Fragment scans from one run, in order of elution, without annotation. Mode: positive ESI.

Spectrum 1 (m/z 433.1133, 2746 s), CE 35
271.101 100

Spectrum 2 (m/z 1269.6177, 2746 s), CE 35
1253.702 100 | 1247.305 32 | 1242.060 91 | 1236.776 59 | 1231.706 41 | 1222.418 61 | 1205.624 45 | 1200.105 72 | 1184.231 36 | 1164.176 32 | 1147.445 29 | 1145.710 32 | 1141.346 31 | 1137.865 36 | 1120.887 33 | 1107.225 34 | 1099.491 57 | 1090.365 35 | 1083.549 35 | 1025.760 33 | 1001.509 88 | 998.611 44 | 984.454 31 | 880.748 35 | 871.528 41 | 847.601 56 | 833.744 35 | 802.493 27

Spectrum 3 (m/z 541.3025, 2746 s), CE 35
523.194 13 | 495.315 2 | 428.200 1 | 426.229 5 | 425.197 14 | 424.260 1 | 397.223 1 | 376.251 2 | 375.330 1 | 360.108 25 | 330.247 1 | 329.126 100 | 315.107 16 | 313.257 6 | 295.197 1 | 283.222 1 | 281.252 1 | 213.125 7 | 182.079 1

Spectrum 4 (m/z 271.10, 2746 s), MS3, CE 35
253.147 42 | 243.088 71 | 229.094 4 | 227.014 4 | 225.059 13 | 215.048 100 | 203.245 3 | 201.215 1 | 196.975 5 | 186.862 5 | 172.988 3 | 169.174 3 | 164.999 4 | 158.926 17 | 152.958 82 | 148.990 30 | 144.941 13 | 132.953 4 | 120.962 1

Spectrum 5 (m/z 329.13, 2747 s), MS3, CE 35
312.190 7 | 311.104 13 | 283.175 28 | 182.035 100 | 164.944 5 | 135.965 4 | 119.956 95 | 103.021 3

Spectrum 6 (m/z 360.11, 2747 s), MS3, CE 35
315.185 100 | 261.267 3 | 213.068 38 | 119.837 1

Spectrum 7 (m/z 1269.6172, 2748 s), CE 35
1259.811 35 | 1254.331 37 | 1253.493 70 | 1238.453 23 | 1237.599 23 | 1224.227 22 | 1198.396 23 | 1192.468 40 | 1140.566 26 | 1139.552 31 | 1138.695 22 | 1134.359 27 | 1107.714 36 | 1106.508 44 | 1038.182 23 | 1002.269 34 | 1001.377 100 | 996.860 22 | 985.022 22 | 984.197 45 | 983.117 23 | 958.141 38 | 633.293 37 | 616.385 77 | 615.482 48 | 458.403 26 | 457.053 27 | 421.321 23

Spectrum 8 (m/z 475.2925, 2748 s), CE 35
466.258 2 | 462.733 12 | 458.100 3 | 457.291 12 | 429.431 2 | 409.688 2 | 376.274 5 | 361.842 3 | 360.197 63 | 359.371 6 | 358.155 3 | 344.132 8 | 343.189 2 | 339.003 2 | 338.275 5 | 337.329 2 | 328.173 3 | 326.124 2 | 315.225 16 | 310.111 5 | 265.094 3 | 263.082 88 | 247.061 3 | 245.052 5 | 229.113 100 | 212.944 2 | 211.161 3 | 190.081 3

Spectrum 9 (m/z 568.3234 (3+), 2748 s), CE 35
1246.706 1 | 1133.570 1 | 786.485 100 | 739.105 1 | 729.981 91 | 680.474 17 | 673.444 1 | 624.068 3 | 558.765 1 | 550.203 3 | 549.325 1 | 526.902 1 | 525.958 2 | 525.298 6 | 524.589 75 | 486.981 10 | 245.127 1

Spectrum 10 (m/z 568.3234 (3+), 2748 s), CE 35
786.666 100 | 731.129 2 | 730.082 84 | 680.680 14 | 673.327 1 | 525.919 1 | 524.758 85 | 487.099 10 | 245.127 2

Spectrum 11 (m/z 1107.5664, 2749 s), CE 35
1092.155 19 | 1090.627 100 | 1089.587 23 | 1071.222 38 | 1053.959 49 | 1032.732 24 | 1002.949 26 | 993.572 42 | 942.619 44 | 933.172 64 | 881.818 36 | 871.615 24 | 868.558 41 | 866.013 78 | 853.419 27 | 779.395 67 | 776.057 48 | 749.893 28 | 745.439 25 | 734.318 24 | 701.343 44 | 694.518 32 | 676.182 29 | 636.643 21 | 603.604 72 | 602.049 84 | 482.835 20 | 443.344 53

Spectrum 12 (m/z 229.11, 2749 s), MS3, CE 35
211.243 14 | 183.124 82 | 132.188 6 | 116.096 21 | 69.929 100

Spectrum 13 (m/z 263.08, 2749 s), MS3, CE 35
246.124 16 | 245.058 2 | 166.127 13 | 119.974 34 | 115.987 100

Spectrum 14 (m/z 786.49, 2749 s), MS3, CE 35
777.426 3 | 772.522 9 | 763.576 2 | 744.420 1 | 737.087 6 | 729.933 100 | 728.033 1 | 720.833 2 | 717.468 2 | 715.643 7 | 707.452 2 | 685.409 2 | 680.514 12 | 673.438 39 | 671.422 1 | 669.397 3 | 666.446 1 | 650.981 2 | 650.333 1 | 624.039 3 | 616.787 3 | 614.701 4 | 501.946 2 | 443.378 1 | 439.204 4 | 397.068 1 | 326.293 1

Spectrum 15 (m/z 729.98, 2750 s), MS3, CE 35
721.009 2 | 715.903 19 | 707.287 5 | 680.458 21 | 676.402 1 | 675.428 2 | 674.302 1 | 673.446 100 | 671.242 1 | 669.698 1 | 666.492 3 | 664.392 3 | 659.252 3 | 657.409 2 | 650.940 5 | 650.114 1 | 648.472 3 | 628.148 2 | 624.020 12 | 618.206 1 | 616.955 19 | 614.926 4 | 612.709 1 | 607.802 5 | 602.235 2 | 567.474 2 | 556.340 2 | 443.281 1

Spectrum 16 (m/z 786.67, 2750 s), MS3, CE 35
773.154 6 | 772.504 4 | 764.134 5 | 744.491 3 | 737.150 22 | 730.592 44 | 729.886 100 | 728.058 1 | 723.103 4 | 720.932 4 | 715.966 6 | 712.480 1 | 707.289 3 | 705.283 2 | 680.594 13 | 674.181 5 | 673.535 23 | 666.770 3 | 659.352 3 | 651.410 3 | 617.337 1 | 616.734 6 | 613.637 3 | 602.475 2 | 601.823 3 | 583.437 2 | 557.745 2 | 505.086 3

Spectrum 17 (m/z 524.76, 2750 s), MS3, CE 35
515.864 2 | 496.497 1 | 490.632 2 | 489.005 2 | 488.008 4 | 486.976 100 | 466.532 1 | 454.065 2 | 449.546 4

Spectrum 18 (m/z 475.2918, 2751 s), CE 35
463.011 7 | 457.292 8 | 376.343 1 | 360.277 27 | 359.676 4 | 344.139 6 | 338.304 3 | 315.193 6 | 310.210 3 | 299.203 2 | 263.130 63 | 259.328 1 | 244.971 2 | 231.181 1 | 229.105 100 | 212.994 2 | 210.987 1 | 183.051 2

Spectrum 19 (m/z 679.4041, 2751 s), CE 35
661.358 24 | 660.749 1 | 643.218 16 | 633.334 2 | 604.117 2 | 548.260 100 | 530.299 52 | 520.360 11 | 514.411 1 | 503.394 1 | 502.360 3 | 479.329 8 | 477.213 22 | 459.137 8 | 449.232 4 | 435.238 5 | 432.240 3 | 417.266 3 | 385.262 1 | 366.203 11 | 348.296 2 | 314.199 4 | 277.083 2 | 269.105 1 | 235.047 4 | 207.201 1

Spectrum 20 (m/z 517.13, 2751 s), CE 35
402.384 1 | 255.063 100

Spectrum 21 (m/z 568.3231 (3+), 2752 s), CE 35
1345.837 1 | 1246.628 2 | 787.393 1 | 786.467 100 | 739.066 1 | 729.948 91 | 680.417 13 | 673.361 1 | 623.891 3 | 559.832 1 | 558.386 1 | 550.367 2 | 549.263 2 | 545.999 1 | 526.724 1 | 526.076 2 | 525.323 4 | 524.608 83 | 486.947 8 | 455.539 1 | 451.593 1 | 245.168 2

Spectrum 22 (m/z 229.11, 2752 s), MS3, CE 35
211.090 34 | 183.176 65 | 167.346 4 | 132.028 4 | 115.917 6 | 103.586 3 | 69.990 100 | 67.823 1

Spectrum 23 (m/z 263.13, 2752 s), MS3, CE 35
246.069 19 | 245.152 3 | 234.242 5 | 217.442 7 | 198.083 2 | 166.179 3 | 119.926 28 | 116.053 100 | 103.986 2

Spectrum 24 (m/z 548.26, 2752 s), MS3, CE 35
530.290 100 | 520.344 20 | 513.241 1 | 503.221 5 | 502.230 5 | 485.280 2 | 459.156 14 | 435.130 9 | 417.282 5 | 389.802 2 | 385.156 2 | 348.261 2 | 345.212 1 | 314.297 2 | 296.306 5 | 295.392 1

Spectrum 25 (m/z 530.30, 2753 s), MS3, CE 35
513.295 4 | 512.420 2 | 502.338 8 | 485.165 4 | 459.130 100 | 442.118 2 | 431.310 3 | 430.405 2 | 417.106 6 | 367.239 6 | 348.024 1 | 296.056 6 | 277.954 1

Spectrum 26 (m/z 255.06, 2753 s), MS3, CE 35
237.167 24 | 227.142 53 | 212.960 3 | 211.047 7 | 209.146 3 | 199.070 100 | 187.055 2 | 185.066 6 | 183.011 2 | 181.023 3 | 170.998 4 | 164.968 5 | 157.078 5 | 144.917 12 | 143.229 1 | 140.907 1 | 136.921 52 | 126.257 1 | 121.052 1 | 119.007 1

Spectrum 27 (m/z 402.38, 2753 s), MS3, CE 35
384.200 13 | 374.050 3 | 289.026 3 | 255.177 100 | 227.163 11

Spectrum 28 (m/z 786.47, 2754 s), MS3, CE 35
777.616 2 | 772.514 8 | 764.016 6 | 744.662 3 | 736.898 18 | 733.213 2 | 731.544 3 | 730.000 100 | 720.911 2 | 716.586 1 | 715.761 7 | 714.372 2 | 707.458 2 | 693.399 1 | 687.431 2 | 680.531 4 | 674.338 2 | 673.629 25 | 666.348 2 | 659.472 2 | 629.261 3 | 623.992 3 | 617.079 5 | 607.691 2 | 600.329 1 | 591.776 2 | 567.383 3 | 461.074 1

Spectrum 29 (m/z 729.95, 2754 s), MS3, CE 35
716.833 2 | 715.982 9 | 707.261 3 | 691.494 2 | 680.474 18 | 674.226 3 | 673.447 100 | 671.703 1 | 669.233 2 | 664.467 3 | 659.455 5 | 658.129 1 | 655.138 3 | 626.607 2 | 623.887 11 | 617.063 5 | 611.003 2 | 591.969 6 | 579.570 1 | 567.230 8 | 558.238 1 | 556.634 2 | 439.547 2 | 376.503 2 | 252.233 1

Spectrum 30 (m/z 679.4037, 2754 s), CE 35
661.421 21 | 643.367 16 | 633.315 1 | 604.175 2 | 548.258 100 | 530.298 56 | 520.434 12 | 503.349 2 | 502.279 2 | 479.241 9 | 477.190 23 | 459.148 11 | 449.289 5 | 435.192 3 | 432.218 2 | 417.162 2 | 385.238 1 | 366.261 12 | 348.255 2 | 314.144 5 | 277.145 2 | 235.013 5

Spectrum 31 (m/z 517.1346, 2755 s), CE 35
255.078 100

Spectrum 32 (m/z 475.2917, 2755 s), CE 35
463.179 2 | 457.232 5 | 429.388 1 | 376.217 3 | 360.176 20 | 358.314 3 | 344.088 5 | 328.172 1 | 315.099 3 | 310.105 2 | 299.117 1 | 279.122 1 | 263.175 57 | 259.220 2 | 245.077 2 | 229.114 100 | 213.157 2

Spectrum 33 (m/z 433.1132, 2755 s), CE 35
272.102 26 | 271.100 100

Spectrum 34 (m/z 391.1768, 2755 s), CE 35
374.173 100 | 346.185 1 | 287.227 2 | 245.124 31 | 242.990 1 | 205.018 2 | 170.086 2

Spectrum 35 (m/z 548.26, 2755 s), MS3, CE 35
530.238 100 | 520.396 22 | 503.328 4 | 502.234 4 | 459.177 18 | 435.226 7 | 417.263 5 | 385.183 1 | 348.128 2 | 322.194 1 | 314.143 3 | 296.168 8

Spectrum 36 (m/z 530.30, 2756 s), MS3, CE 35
513.254 4 | 512.217 3 | 502.279 12 | 484.867 5 | 459.119 100 | 442.250 1 | 441.403 2 | 430.523 2 | 417.259 6 | 414.254 2 | 390.377 1 | 389.650 1 | 367.186 5 | 348.258 2 | 345.353 2 | 322.116 2 | 303.966 1 | 295.992 5 | 279.089 1

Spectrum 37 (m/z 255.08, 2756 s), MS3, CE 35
255.080 8 | 237.129 19 | 227.075 66 | 213.141 3 | 211.141 6 | 209.075 2 | 199.032 100 | 187.016 1 | 185.063 6 | 181.085 5 | 171.133 2 | 169.115 2 | 156.910 2 | 153.010 1 | 148.849 2 | 145.024 9 | 141.001 2 | 136.981 44 | 133.020 4 | 91.311 1 | 88.620 1

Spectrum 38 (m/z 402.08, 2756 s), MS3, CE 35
384.130 15 | 289.232 7 | 255.316 100 | 254.707 68 | 226.789 37 | 192.183 23

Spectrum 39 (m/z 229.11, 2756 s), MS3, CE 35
211.355 7 | 197.278 2 | 183.195 36 | 132.127 2 | 70.015 100

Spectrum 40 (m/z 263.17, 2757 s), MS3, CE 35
246.400 12 | 244.981 4 | 201.306 12 | 166.152 21 | 120.009 50 | 115.967 100 | 103.744 17

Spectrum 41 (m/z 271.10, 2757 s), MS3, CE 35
254.174 7 | 253.136 39 | 244.148 4 | 243.079 81 | 229.149 1 | 227.071 3 | 226.079 2 | 225.045 10 | 216.171 7 | 215.054 100 | 203.038 4 | 201.037 1 | 197.091 4 | 186.976 8 | 181.093 2 | 169.143 1 | 165.071 3 | 158.985 19 | 157.319 1 | 153.998 2 | 153.008 85 | 149.876 2 | 148.914 26 | 144.999 13 | 132.963 4 | 120.909 1

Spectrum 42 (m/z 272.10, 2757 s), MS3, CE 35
254.218 55 | 253.072 2 | 244.119 72 | 226.157 10 | 225.371 3 | 216.164 100 | 215.055 7 | 198.048 7 | 188.107 4 | 187.014 1 | 185.997 2 | 182.088 3 | 178.126 2 | 177.020 3 | 176.133 3 | 174.190 4 | 162.077 2 | 160.123 8 | 159.021 2 | 157.045 2 | 153.913 61 | 152.968 55 | 150.012 6 | 148.996 13 | 145.965 5 | 145.093 4 | 133.813 2

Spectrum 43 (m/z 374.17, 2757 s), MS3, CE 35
357.262 8 | 356.174 14 | 346.253 42 | 330.299 13 | 329.127 20 | 328.146 41 | 315.153 2 | 312.304 7 | 311.107 4 | 301.245 5 | 287.211 31 | 285.219 29 | 283.218 17 | 281.187 100 | 271.218 6 | 257.166 33 | 245.119 79 | 243.055 38 | 235.096 9 | 233.082 12 | 220.171 4 | 215.116 5 | 205.064 38 | 188.065 25 | 170.013 24 | 146.126 3 | 143.917 3 | 129.999 5

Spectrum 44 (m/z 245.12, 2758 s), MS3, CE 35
227.968 2 | 217.087 100 | 203.177 1 | 199.150 3 | 188.158 1 | 173.007 1 | 144.079 11

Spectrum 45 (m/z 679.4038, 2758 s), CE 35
661.333 22 | 643.341 15 | 633.355 1 | 604.057 1 | 548.241 100 | 530.212 58 | 520.393 12 | 514.379 2 | 503.337 2 | 502.261 3 | 479.218 8 | 477.166 25 | 461.368 1 | 459.194 10 | 449.174 5 | 435.296 4 | 432.277 2 | 417.168 3 | 385.179 1 | 366.168 12 | 348.109 2 | 314.111 4 | 277.053 2 | 235.052 3 | 207.038 1

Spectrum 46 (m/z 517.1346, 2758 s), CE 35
255.061 100

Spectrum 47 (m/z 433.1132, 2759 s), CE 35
272.090 13 | 271.109 100

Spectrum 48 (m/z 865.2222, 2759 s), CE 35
848.662 20 | 847.477 88 | 846.449 100 | 842.728 19 | 829.360 26 | 799.129 17 | 759.314 19 | 734.401 89 | 733.376 38 | 719.358 28 | 718.468 29 | 716.459 56 | 700.267 37 | 699.325 39 | 698.250 23 | 682.419 17 | 663.337 36 | 645.330 37 | 629.467 26 | 627.391 16 | 620.296 18 | 604.291 19 | 603.377 16 | 601.206 18 | 526.370 19 | 506.346 26 | 500.082 35 | 482.195 21

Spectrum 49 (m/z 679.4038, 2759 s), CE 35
662.413 7 | 661.325 18 | 644.327 3 | 643.300 14 | 549.278 22 | 548.254 100 | 531.348 12 | 530.249 41 | 521.334 3 | 520.317 8 | 514.226 2 | 503.281 1 | 502.364 1 | 480.349 2 | 479.253 8 | 478.189 5 | 477.218 20 | 459.207 5 | 449.214 4 | 435.205 2 | 432.281 2 | 392.330 9 | 367.332 2 | 366.147 11 | 348.183 1 | 314.209 4 | 277.225 2 | 235.032 4

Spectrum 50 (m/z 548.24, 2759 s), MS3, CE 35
530.936 1 | 530.220 100 | 520.375 18 | 513.196 2 | 503.384 4 | 502.240 4 | 485.371 2 | 477.144 1 | 459.257 15 | 435.167 7 | 417.290 5 | 385.033 3 | 348.196 1 | 314.231 2 | 296.336 3 | 227.036 1

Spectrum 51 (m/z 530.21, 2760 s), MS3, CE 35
513.004 3 | 511.721 2 | 502.377 14 | 485.295 7 | 484.680 1 | 459.225 100 | 441.475 3 | 431.101 3 | 430.236 1 | 417.128 9 | 390.159 1 | 389.264 4 | 367.310 4 | 348.157 2 | 339.041 1 | 304.129 2 | 296.071 11 | 277.192 2 | 254.044 1 | 227.253 1

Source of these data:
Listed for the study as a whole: food metagenome, blank sample
MS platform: LTQ-FT (Thermo Fisher Scientific)
Run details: organism: food metagenome; food: Natto
Study: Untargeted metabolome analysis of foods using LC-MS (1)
